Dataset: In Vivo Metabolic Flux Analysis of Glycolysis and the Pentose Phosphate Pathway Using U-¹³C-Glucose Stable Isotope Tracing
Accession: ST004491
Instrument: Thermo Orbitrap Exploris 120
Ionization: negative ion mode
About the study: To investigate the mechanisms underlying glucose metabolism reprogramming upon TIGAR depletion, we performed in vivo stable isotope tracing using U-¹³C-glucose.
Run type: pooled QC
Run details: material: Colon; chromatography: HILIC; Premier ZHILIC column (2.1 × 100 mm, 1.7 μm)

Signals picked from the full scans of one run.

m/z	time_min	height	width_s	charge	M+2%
853.0572	5.23	3.1e4	5	-	-
798.0346	5.23	2.7e4	2	-	-
651.0200	5.23	2.6e4	2	-	-
755.0071	5.23	2.5e4	2	-	-
817.1203	5.23	1.8e5	3	1	11
833.0932	5.23	8.7e4	3	1	13
501.0749	5.23	6.8e4	4	1	-
839.1023	5.23	6.2e4	3	1	-
497.9887	5.23	6.2e4	3	1	33
855.0765	5.23	5.0e4	4	1	-
513.9628	5.23	4.4e4	3	1	44
495.9888	5.23	3.5e4	3	-	-
436.0520	5.23	3.4e4	3	-	-
517.0486	5.23	3.3e4	3	-	-
462.0324	5.23	2.9e4	3	-	-
991.1653	5.23	2.8e4	4	1	-
994.1211	5.23	2.4e4	3	-	-
657.0265	5.23	2.0e4	3	-	-
483.0781	5.24	8.4e4	4	1	-
499.0526	5.24	5.9e4	3	1	-
521.0336	5.24	5.2e4	3	1	-
505.0594	5.24	4.8e4	3	-	-
480.0128	5.24	3.6e4	3	-	-
535.9439	5.24	3.5e4	3	1	44
502.0068	5.24	3.3e4	3	-	-
523.0569	5.24	2.9e4	3	-	-
519.9694	5.24	2.8e4	3	1	-
1010.0940	5.24	2.7e4	3	-	-
523.9889	5.24	2.7e4	3	-	-
390.9808	5.24	2.6e4	6	-	-
676.0519	5.24	2.6e4	3	-	-
517.0155	5.24	2.5e4	3	-	-
672.9978	5.24	2.5e4	3	-	-
537.0084	5.24	2.4e4	3	1	-
486.0342	5.24	2.4e4	3	-	-
480.9620	5.24	2.3e4	3	-	-
677.2252	5.24	2.1e4	3	-	-
477.0606	5.24	2.1e4	3	-	-
539.9634	5.24	2.1e4	3	-	-
592.1643	5.24	2.1e4	3	-	-
527.9708	5.24	2.1e4	11	-	-
539.0310	5.24	2.1e4	3	-	-
658.1823	5.25	4.8e4	3	-	-
829.1718	5.25	2.8e4	3	-	-
813.1999	5.25	2.6e4	2	-	-
407.0018	5.25	2.3e4	5	-	-
832.2264	5.25	2.1e4	3	-	-
851.1554	5.25	2.1e4	2	-	-
566.1573	5.26	7.6e4	3	1	-
695.1884	5.26	4.3e4	4	1	-
633.0859	5.26	2.9e4	3	-	-
603.0861	5.26	2.8e4	3	1	-
503.1609	5.26	2.4e4	5	-	-
697.2037	5.26	2.2e4	4	-	-
674.1544	5.26	2.1e4	3	-	-
448.1682	5.26	2.0e4	3	-	-
425.5683	5.27	7.2e4	3	2	-
874.1262	5.27	4.3e4	4	1	-
823.2830	5.27	4.1e4	4	1	-
489.1447	5.27	3.7e4	4	-	-
539.1384	5.27	3.6e4	3	-	-
890.1004	5.27	2.4e4	4	1	-
852.1441	5.28	1.1e5	4	1	13
636.1069	5.28	2.0e4	3	-	-
614.1237	5.29	2.2e5	3	1	6
827.1968	5.29	8.7e4	2	1	-
548.0588	5.29	5.3e4	2	-	-
570.0406	5.29	3.8e4	2	-	-
671.0196	5.29	3.1e4	3	-	-
688.9871	5.29	2.6e4	3	1	-
399.0955	5.29	2.3e4	4	-	-
652.0941	5.29	1.9e5	4	1	8
500.9308	5.29	1.8e5	2	1	11
401.0057	5.29	1.7e5	2	1	-
500.0301	5.29	1.7e5	4	1	-
658.1602	5.29	1.6e5	2	1	9
494.0222	5.29	1.5e5	3	1	9
516.0040	5.29	1.5e5	3	1	8
478.9837	5.29	1.0e5	2	1	-
492.0638	5.29	9.4e4	4	1	-
986.1367	5.29	8.1e4	4	1	8
840.0374	5.29	7.8e4	2	1	-
511.9854	5.29	7.1e4	4	1	39
670.0917	5.29	6.7e4	2	1	-
824.0646	5.29	6.4e4	2	1	-
1008.1190	5.29	6.3e4	4	1	-
514.0456	5.29	6.1e4	4	-	-
862.0197	5.29	5.5e4	2	1	-
537.9858	5.29	5.5e4	4	1	-
539.0529	5.29	5.4e4	2	-	-
457.0033	5.29	4.8e4	4	1	-
522.0119	5.29	4.7e4	4	-	-
680.1427	5.29	4.5e4	2	1	-
530.0198	5.29	4.4e4	4	-	-
655.1499	5.29	4.4e4	2	1	-
508.0373	5.29	3.4e4	4	-	-
692.0741	5.29	3.3e4	3	-	-
858.0012	5.29	3.2e4	2	-	-
704.9593	5.29	3.1e4	2	1	28
1024.0948	5.29	3.1e4	2	1	-
531.9777	5.29	2.9e4	4	-	-
697.1385	5.29	2.6e4	2	-	-
667.0050	5.29	2.6e4	3	1	-
723.1302	5.29	2.5e4	2	-	-
856.0099	5.29	2.5e4	2	-	-
803.0202	5.29	2.4e4	2	-	-
567.2151	5.29	2.3e4	3	-	-
655.0481	5.29	2.2e4	3	-	-
818.9942	5.29	2.2e4	2	-	-
1014.2822	5.29	2.1e4	2	-	-
597.0740	5.29	2.1e4	2	-	-
630.1121	5.30	2.7e5	2	1	8
427.0133	5.30	1.5e5	3	1	-
442.9877	5.30	1.5e5	3	1	6
691.0259	5.30	1.5e5	2	1	-
420.9591	5.30	1.4e5	2	1	-
1015.0638	5.30	1.2e5	2	1	-
1031.0368	5.30	1.2e5	2	1	-
706.9993	5.30	1.2e5	2	1	8
993.0810	5.30	1.2e5	2	1	-
668.0675	5.30	7.7e4	3	-	-
408.0062	5.30	7.5e4	3	1	-
674.0754	5.30	7.2e4	4	1	-
420.9959	5.30	6.9e4	3	-	-
701.1490	5.30	6.6e4	2	-	-
1009.0546	5.30	6.5e4	2	1	-
690.0501	5.30	6.3e4	4	-	-
515.0549	5.30	6.2e4	2	-	-
534.0741	5.30	6.0e4	2	-	-
572.0791	5.30	5.0e4	3	1	-
976.1285	5.30	4.9e4	2	1	-
577.0856	5.30	4.6e4	3	-	-
846.0460	5.30	4.4e4	2	1	-
1014.0838	5.30	4.2e4	3	-	-
998.1106	5.30	4.0e4	2	1	-
971.1007	5.30	3.7e4	2	-	-
599.0676	5.30	3.7e4	3	-	-
464.9693	5.30	3.6e4	3	-	-
556.0531	5.30	3.4e4	3	-	-
728.9813	5.30	3.3e4	2	-	-
910.3883	5.30	3.0e4	4	1	-
877.9931	5.30	3.0e4	2	1	-
533.9675	5.30	2.8e4	3	1	47
1047.0116	5.30	2.5e4	3	-	-
448.9950	5.30	2.5e4	3	-	-
1036.0669	5.30	2.5e4	2	1	-
429.9878	5.30	2.4e4	4	-	-
445.9619	5.30	2.4e4	4	-	-
854.0542	5.30	2.4e4	2	-	-
458.9625	5.30	2.3e4	3	-	-
572.0299	5.30	2.3e4	2	-	-
804.9765	5.30	2.3e4	3	-	-
789.0027	5.30	2.2e4	3	-	-
402.9690	5.30	2.2e4	4	-	-
615.0418	5.30	2.2e4	2	-	-
722.9713	5.30	2.1e4	3	-	-
550.0473	5.30	2.1e4	2	-	-
992.1028	5.30	2.1e4	2	-	-
480.9435	5.30	2.0e4	3	-	-
678.8202	5.31	8.0e4	10	2	-
563.0697	5.31	7.3e4	3	1	-
628.1507	5.31	4.3e4	3	-	-
502.9991	5.31	3.5e4	3	-	-
553.9594	5.31	2.2e4	4	-	-
546.9726	5.31	2.0e4	3	-	-
585.0523	5.32	6.8e4	3	1	-
650.1323	5.32	4.3e4	3	-	-
607.0335	5.32	4.0e4	3	-	-
623.0081	5.32	3.8e4	2	-	-
601.0261	5.32	3.2e4	3	-	-
882.0500	5.32	2.3e4	2	-	-
666.1063	5.32	2.2e4	2	-	-
520.0585	5.33	1.5e5	3	1	-
542.0393	5.33	7.9e4	3	-	-
694.1280	5.33	7.8e4	3	1	-
536.0320	5.33	6.2e4	3	1	-
558.0145	5.33	6.0e4	3	-	-
431.0085	5.34	5.2e4	2	-	-
393.0528	5.34	4.6e4	2	-	-
415.0347	5.34	4.0e4	2	1	-
409.0286	5.34	2.6e4	2	-	-
525.0890	5.34	2.5e4	2	-	-
716.1098	5.34	2.4e4	3	1	-
446.9824	5.34	2.1e4	2	-	-
563.0435	5.34	2.0e4	3	-	-
401.0552	5.35	2.8e4	2	-	-
818.2940	5.36	3.4e4	3	1	15
403.0500	5.36	3.0e4	2	-	-
557.0807	5.37	7.4e4	4	-	-
685.0303	5.38	1.7e5	3	1	6
701.0038	5.38	8.2e4	3	1	13
722.9860	5.38	6.4e4	3	1	-
707.0120	5.38	5.9e4	3	1	-
946.3157	5.38	5.7e4	4	1	15
412.1459	5.38	4.4e4	3	1	-
448.1130	5.38	4.2e4	3	1	-
472.6541	5.38	3.1e4	3	2	-
968.2967	5.38	2.9e4	3	1	-
674.2146	5.38	3.9e4	3	1	-
471.1049	5.38	2.5e4	2	-	-
